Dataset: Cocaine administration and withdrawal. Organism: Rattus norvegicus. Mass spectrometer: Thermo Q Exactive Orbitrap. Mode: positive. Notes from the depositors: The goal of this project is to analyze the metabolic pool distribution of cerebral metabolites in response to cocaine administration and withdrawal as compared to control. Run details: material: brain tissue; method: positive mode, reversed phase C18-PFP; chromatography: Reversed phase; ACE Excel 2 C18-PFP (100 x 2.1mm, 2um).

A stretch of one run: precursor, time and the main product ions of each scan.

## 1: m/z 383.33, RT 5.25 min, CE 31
364.99;100
383.26;79
293.06;39
326.70;29
351.44;23
322.35;22
311.13;22
340.40;19
218.04;17
352.99;14
291.36;13
299.19;11
264.95;10
219.20;9
331.10;9
368.97;9
327.42;9
272.39;8

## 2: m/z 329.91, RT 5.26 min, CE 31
283.09;100
311.25;84
300.99;81
286.05;70
287.08;66
302.93;61
300.08;58
272.98;53
285.00;46
228.98;45
297.09;38
313.48;32
264.22;32
255.02;32
244.39;30
312.05;26
180.92;26
298.81;21

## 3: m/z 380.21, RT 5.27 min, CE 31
361.97;100
289.99;21
361.23;14
144.99;13
289.09;10
217.64;9
216.60;8
146.02;7
362.95;6
291.01;2

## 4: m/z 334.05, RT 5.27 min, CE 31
301.15;100
316.45;91
315.22;87
317.30;64
302.13;59
319.98;40
277.12;37
275.13;35
303.18;34
299.25;33
287.06;31
289.19;31
257.14;29
290.13;29
209.22;27
291.17;24
278.28;22
273.54;21

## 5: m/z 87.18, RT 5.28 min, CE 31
55.09;100
69.12;69
57.19;11
87.13;3

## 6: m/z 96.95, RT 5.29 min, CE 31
55.21;100
69.02;51
79.32;19
68.25;7
70.31;3

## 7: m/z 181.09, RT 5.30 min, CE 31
134.15;100
133.14;58
135.12;22
116.13;10
163.10;9
148.99;5
161.98;4
132.09;4
160.90;2
136.16;2
164.10;2
151.08;1
138.13;1

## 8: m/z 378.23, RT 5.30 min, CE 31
360.95;100
288.93;33
144.95;29
216.66;18
360.26;13
215.59;3
288.14;3

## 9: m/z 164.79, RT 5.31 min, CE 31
133.00;100
132.04;17
134.03;3
147.02;2
118.00;2
146.02;2
150.98;2
137.15;1
135.06;1
123.21;1

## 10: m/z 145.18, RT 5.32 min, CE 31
85.12;100
127.05;50
86.17;6
103.15;5
99.13;3
98.10;2
101.00;1

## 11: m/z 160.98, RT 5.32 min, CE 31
129.12;100
143.07;9
128.13;7
118.24;5
142.09;5
117.08;4
133.20;4
115.17;3
114.17;3
119.19;2
144.17;2
132.03;2
116.14;1
87.17;1
100.24;1

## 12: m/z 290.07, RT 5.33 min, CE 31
273.14;100
272.53;39
271.20;15
256.97;13
261.04;5
243.26;4
258.11;4
214.99;4
244.14;3
229.12;3
226.96;3
275.16;3
220.78;3
253.23;3
245.04;2
280.49;2
233.15;2
228.07;2

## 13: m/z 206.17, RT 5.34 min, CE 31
191.16;100

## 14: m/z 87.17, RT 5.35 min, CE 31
55.09;100
69.17;60
57.16;9
59.09;2
87.10;1

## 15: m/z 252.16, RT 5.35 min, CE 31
223.00;100
233.16;9
224.02;7
209.07;4
191.01;4
234.19;4
207.16;4
225.10;3
177.15;2
204.91;2
193.21;2
206.33;1
157.22;1
220.17;1

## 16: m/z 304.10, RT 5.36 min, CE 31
286.91;100
285.19;98
270.96;72
273.00;35
261.12;34
229.02;32
275.15;31
272.17;29
286.09;27
247.17;26
257.15;22
245.15;18
243.05;17
189.20;17
203.20;17
259.14;17
219.23;15
217.15;13

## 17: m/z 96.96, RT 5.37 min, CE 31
55.20;100
69.03;32
79.15;20
67.29;13

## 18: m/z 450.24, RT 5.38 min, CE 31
432.97;100
288.91;36
145.08;16
216.66;14
360.86;8
288.13;3
144.32;2

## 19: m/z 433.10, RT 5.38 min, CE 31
373.04;100
402.27;55
405.47;54
386.93;53
401.07;50
388.81;50
433.43;45
416.85;44
358.14;34
387.97;30
415.45;29
404.46;27
289.03;24
419.41;23
430.93;21
414.76;20
270.23;19
321.31;19

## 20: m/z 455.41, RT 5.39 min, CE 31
383.35;100
437.11;88
455.39;84
238.28;35
438.03;31
439.32;29
349.29;24
290.88;21
386.94;19
292.68;19
363.94;18
283.38;14
134.98;11
311.25;10
384.53;8
145.53;7
312.55;7
291.99;4

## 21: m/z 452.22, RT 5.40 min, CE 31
434.02;100
289.95;21
433.26;14
289.02;13
144.96;10
435.13;8
216.76;6
145.96;6
361.93;6
217.74;5
360.97;4
291.07;2
288.28;2
215.93;2
311.23;1

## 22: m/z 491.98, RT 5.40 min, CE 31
459.20;100
473.18;92
458.57;75
426.85;58
431.30;58
481.83;55
381.24;43
444.31;35
482.92;29
474.35;27
432.49;25
475.04;23
460.27;21
445.10;20
433.35;18
461.27;17
430.50;16
357.09;15

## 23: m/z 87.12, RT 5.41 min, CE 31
55.16;100
69.14;63
57.21;11
56.10;2

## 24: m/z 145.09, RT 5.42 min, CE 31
85.09;100
127.11;48
86.12;7
103.16;5
99.19;3
98.14;3
126.22;3
101.10;2
100.19;1

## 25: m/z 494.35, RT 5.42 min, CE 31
476.34;100
184.08;33
482.25;2
461.18;1

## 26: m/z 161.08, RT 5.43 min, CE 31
128.98;100
143.06;6
142.01;2
133.18;2
117.11;2
144.16;2
118.12;2
87.14;1
119.12;1
115.14;1

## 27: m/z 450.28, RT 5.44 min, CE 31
433.01;100
289.03;38
432.34;17
145.20;16
216.64;14
360.99;8
144.58;6
288.34;6
215.71;2
360.34;2
438.07;2
417.28;1
386.62;1

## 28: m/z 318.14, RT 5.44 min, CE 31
285.06;100
299.16;92
300.24;49
261.23;36
289.08;33
301.28;32
271.06;31
257.10;25
273.04;25
221.23;23
259.06;23
287.22;22
269.28;21
247.02;20
274.97;17
302.35;17
281.29;17
191.04;16

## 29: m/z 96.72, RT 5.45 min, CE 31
69.24;100
55.20;80
79.10;42
67.33;19

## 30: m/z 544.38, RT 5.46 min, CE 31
526.37;100
184.16;29
527.32;4
484.30;1
258.07;1

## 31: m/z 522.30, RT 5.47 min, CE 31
504.99;100
288.86;50
216.80;13
360.96;11
504.37;10
433.05;10
503.50;4
432.13;3
215.92;3
360.24;2
144.97;2

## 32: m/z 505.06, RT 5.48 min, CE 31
473.25;100
487.22;97
430.76;68
495.65;46
472.48;46
336.46;33
486.36;31
445.24;29
475.22;26
504.74;26
480.88;24
363.65;23
447.35;23
476.35;22
273.11;22
502.90;22
474.33;20
381.56;19

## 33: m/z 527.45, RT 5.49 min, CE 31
509.06;100
527.47;77
510.19;56
481.41;25
497.34;23
363.35;14
455.62;12
292.10;11
432.38;10
217.09;10
402.31;10
364.29;9
483.19;9
377.18;9
403.12;8
289.73;6
220.58;5
149.10;5

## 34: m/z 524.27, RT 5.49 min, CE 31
506.05;100
289.94;21
288.99;19
505.30;14
361.91;9
433.91;8
216.82;6
507.01;5
217.73;4
360.90;4
288.27;3
216.17;2
432.98;2
432.22;1
290.99;1

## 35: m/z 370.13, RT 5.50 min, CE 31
353.05;100
351.24;89
339.20;82
336.92;71
311.25;63
327.11;53
338.21;46
341.06;45
261.37;38
241.15;32
308.26;32
296.27;31
313.40;29
271.31;28
340.21;22
299.28;22
323.49;21
343.08;19

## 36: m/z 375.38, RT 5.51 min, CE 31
357.33;100
343.28;65
342.38;46
345.14;36
359.34;32
301.08;29
347.63;28
227.32;24
356.47;22
336.39;20
333.15;20
329.39;19
135.10;18
346.50;18
327.71;17
211.13;15
311.22;15
274.04;14

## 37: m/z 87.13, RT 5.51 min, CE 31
55.11;100
69.11;66
57.16;9
87.19;2
56.49;1

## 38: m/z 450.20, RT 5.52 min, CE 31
432.95;100
288.93;31
145.14;14
216.80;14
431.49;10
417.35;9
288.31;7
361.27;6
418.72;5
144.46;4
360.43;4
440.09;4
438.07;3
216.11;3
440.78;2
215.41;2
420.96;2
416.69;2

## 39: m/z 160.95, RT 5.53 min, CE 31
129.00;100
143.02;6
142.01;3
118.08;2
117.00;2
133.19;2
144.05;2
114.07;2
119.06;1
132.19;1

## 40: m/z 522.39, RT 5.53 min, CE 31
504.86;100
184.08;52
288.93;35
216.62;11
360.90;9
503.89;9
433.02;6
288.28;3
177.02;3
178.16;2
489.27;2
250.93;2
194.93;2
359.98;2
432.27;2
145.06;2
215.53;1

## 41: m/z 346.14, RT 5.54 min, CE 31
329.09;100
311.24;22
313.02;15
285.10;7
315.10;3
330.71;2
327.16;2
314.06;2
302.66;2
297.23;1

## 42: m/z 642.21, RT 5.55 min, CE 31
624.24;100
558.27;56
606.29;43
623.56;21
588.11;15
609.26;14
605.60;9
540.28;8
625.32;7
611.38;5
640.62;5
361.35;4
581.03;3
220.05;3
557.65;3
480.43;3
596.69;3
610.33;2

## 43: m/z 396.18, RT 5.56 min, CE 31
379.23;100
287.24;50
269.29;16
361.28;11
153.12;4
264.84;2
203.24;2
189.26;2
149.20;1
377.39;1
305.28;1
235.11;1
151.16;1

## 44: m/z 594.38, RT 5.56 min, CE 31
576.96;100
288.99;57
432.81;23
360.92;17
505.00;12
288.39;10
216.80;10
360.20;5
216.05;5
504.12;3
431.42;1

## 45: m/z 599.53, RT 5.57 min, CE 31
581.32;100
599.42;47
582.21;29
580.66;18
557.29;18
361.66;17
449.36;16
452.57;16
568.56;15
550.56;15
229.63;14
508.34;13
525.37;13
563.36;12
273.58;12
293.18;11
341.29;11
527.59;10

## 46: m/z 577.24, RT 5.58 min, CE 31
545.20;100
559.39;99
520.39;75
515.61;70
517.25;68
425.13;49
501.01;45
558.61;44
532.44;39
540.61;38
473.27;38
557.41;36
566.77;34
530.72;32
264.84;32
577.33;32
521.23;32
461.47;31

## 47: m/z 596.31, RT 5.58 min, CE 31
578.09;100
577.08;35
288.95;30
289.92;24
433.88;14
505.96;11
360.84;11
361.86;11
432.91;10
216.75;5
505.07;5
288.24;5
217.71;3
579.06;3
431.91;3
216.02;2
359.85;2
504.43;2

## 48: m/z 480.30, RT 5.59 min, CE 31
462.12;100
339.32;78
419.26;7
447.09;3
308.52;2
418.61;1
265.28;1
467.40;1
448.20;1

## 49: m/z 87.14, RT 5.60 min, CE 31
55.15;100
69.18;71
57.21;9
59.16;4
56.45;1

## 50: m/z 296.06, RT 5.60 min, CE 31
279.35;100
278.71;16
261.12;14
243.33;9
277.21;9
263.14;8
232.88;8
165.21;4
210.32;4
123.20;3
151.20;3
209.13;3
183.12;3
109.17;3
265.14;3
237.19;2
223.13;2
197.09;2

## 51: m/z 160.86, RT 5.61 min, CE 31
129.03;100
143.13;10
128.10;5
142.06;4
118.12;3
115.24;2
144.13;2
133.10;2
116.99;2
132.17;2
114.19;2
87.13;2
119.14;1

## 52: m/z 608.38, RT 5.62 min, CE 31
591.19;100
590.37;33
559.28;14
589.23;14
572.53;5
575.52;3
266.99;3
574.91;2
591.88;2
576.40;2
547.48;2
317.37;2
557.27;2
573.51;1
580.56;1
549.07;1
588.36;1
551.13;1

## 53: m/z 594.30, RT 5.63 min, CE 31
576.96;100
289.02;53
433.00;20
561.43;19
360.88;15
504.75;14
575.37;8
216.82;8
562.44;7
309.28;6
288.29;4
360.06;4
431.95;4
543.41;3
215.94;3
560.68;2
548.93;2
535.32;2

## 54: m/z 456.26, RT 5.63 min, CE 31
439.08;100
423.20;2
437.24;2
425.40;1

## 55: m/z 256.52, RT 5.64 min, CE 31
102.08;100
256.29;100
88.10;95
116.20;44
239.18;28
130.11;26
186.21;22
242.16;20
200.18;20
172.19;17
158.23;17
144.12;17
238.13;16
225.16;14
224.06;12
97.13;12
214.26;10
83.16;10

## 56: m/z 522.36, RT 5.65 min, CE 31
504.95;100
289.08;30
433.03;13
360.77;12
503.69;10
288.33;8
216.86;7
489.33;7
522.68;6
215.96;5
490.34;4
293.32;4
491.33;3
285.03;3
512.41;3
477.18;3
502.90;2
447.48;2

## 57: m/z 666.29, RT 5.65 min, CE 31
649.14;100
289.05;88
432.82;40
360.91;29
505.05;29
648.52;28
576.90;22
216.72;15
288.24;13
431.35;10
360.30;8
504.28;3
503.66;3
215.92;3
359.31;2
635.39;1
399.40;1
639.68;1

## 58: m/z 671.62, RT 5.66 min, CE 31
653.36;100
638.86;59
599.43;58
507.78;42
652.32;40
411.00;32
602.89;29
291.00;29
607.12;25
593.27;22
627.40;22
364.37;17
526.59;16
433.99;15
432.54;15
317.61;14
625.06;14
639.57;12

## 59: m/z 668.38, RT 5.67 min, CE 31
650.17;100
288.96;47
649.54;45
289.90;36
433.97;21
433.06;19
506.12;18
360.88;18
361.87;16
578.06;15
216.70;9
504.83;9
431.39;7
505.49;6
288.23;6
576.87;6
432.26;5
217.69;4

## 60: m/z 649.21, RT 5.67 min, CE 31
647.44;100
631.71;31
618.48;27
616.92;25
629.46;23
630.52;21
344.27;20
329.39;16
395.32;15
413.30;15
615.54;15
617.59;14
605.21;12
465.61;11
612.83;10
589.14;9
293.23;9
622.27;8

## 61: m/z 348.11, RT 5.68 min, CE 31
331.17;100
330.46;8
329.31;7
223.09;6
315.17;5
263.11;4
343.18;3
319.08;3
317.19;3
277.25;3
299.31;2
321.29;2
297.21;2
327.07;2
291.14;2
301.26;2
271.24;2
303.30;2

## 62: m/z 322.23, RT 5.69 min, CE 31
305.27;100
287.35;16
269.34;10
221.16;10
207.13;5
235.25;5
177.25;4
203.18;4
259.28;3
161.20;3
135.15;3
217.26;3
209.23;3
223.30;3
149.14;3
163.19;2
167.18;2
189.13;2

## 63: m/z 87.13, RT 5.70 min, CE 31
55.11;100
69.08;60
57.14;10
87.11;5
59.16;2

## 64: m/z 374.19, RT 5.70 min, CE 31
357.07;100
339.25;29
355.26;2
341.15;2

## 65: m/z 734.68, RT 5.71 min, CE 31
715.58;100
702.40;45
701.38;43
717.77;41
343.23;39
689.30;37
687.58;36
716.79;35
706.36;31
589.23;28
471.25;25
703.46;22
660.65;21
659.71;21
675.31;21
663.70;19
663.01;19
673.29;18

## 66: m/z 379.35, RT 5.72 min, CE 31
361.32;100
347.35;17
346.36;15
288.66;7
365.18;6
215.92;6
144.72;6
319.41;5
222.35;4
145.33;3
360.19;3
338.59;3
167.02;3
217.01;3
335.17;2
362.84;2
174.97;2
237.27;2

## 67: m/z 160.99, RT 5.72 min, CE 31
129.01;100
143.10;4
142.05;3
144.15;3
117.08;2
133.17;2
119.17;2
118.06;1
87.07;1

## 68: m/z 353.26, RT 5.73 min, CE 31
311.32;100
335.35;56
321.18;55
338.32;38
334.64;31
217.18;23
325.21;23
339.43;20
353.37;20
336.25;18
209.26;17
312.30;15
307.31;14
194.64;13
297.34;13
351.38;13
303.15;13
284.24;12

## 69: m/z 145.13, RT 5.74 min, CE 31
85.08;100
127.11;52
86.09;7
103.13;5
99.05;4
101.06;3
98.10;2
113.15;1

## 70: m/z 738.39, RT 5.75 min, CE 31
288.87;100
721.04;91
504.89;44
360.79;42
433.02;41
577.04;24
432.29;11
648.53;9
649.14;9
719.94;7
503.45;6
216.76;5
576.02;4
431.57;3
359.50;3
596.53;2
575.28;2
358.52;2

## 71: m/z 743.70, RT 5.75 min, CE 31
725.19;100
724.47;49
710.47;39
711.58;35
446.90;35
601.69;31
726.28;29
435.08;23
699.52;23
580.01;19
361.66;16
290.10;16
355.34;15
435.78;14
698.62;13
714.05;13
508.42;12
683.13;12

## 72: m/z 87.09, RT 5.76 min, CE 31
55.15;100
69.06;54
57.10;7

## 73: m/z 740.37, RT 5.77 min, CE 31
721.13;100
288.96;56
432.83;37
504.89;28
360.88;27
722.16;23
720.46;19
577.07;15
648.67;11
289.95;7
288.34;7
576.38;6
649.42;6
506.08;6
434.03;5
503.96;4
431.55;3
362.04;3

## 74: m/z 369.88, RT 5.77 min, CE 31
305.25;100
180.82;66
351.19;55
337.06;45
363.23;43
303.24;37
365.25;35
216.96;32
301.31;31
339.20;31
323.20;31
341.18;26
308.33;23
311.19;23
299.30;19
219.17;16
349.15;16
325.20;15
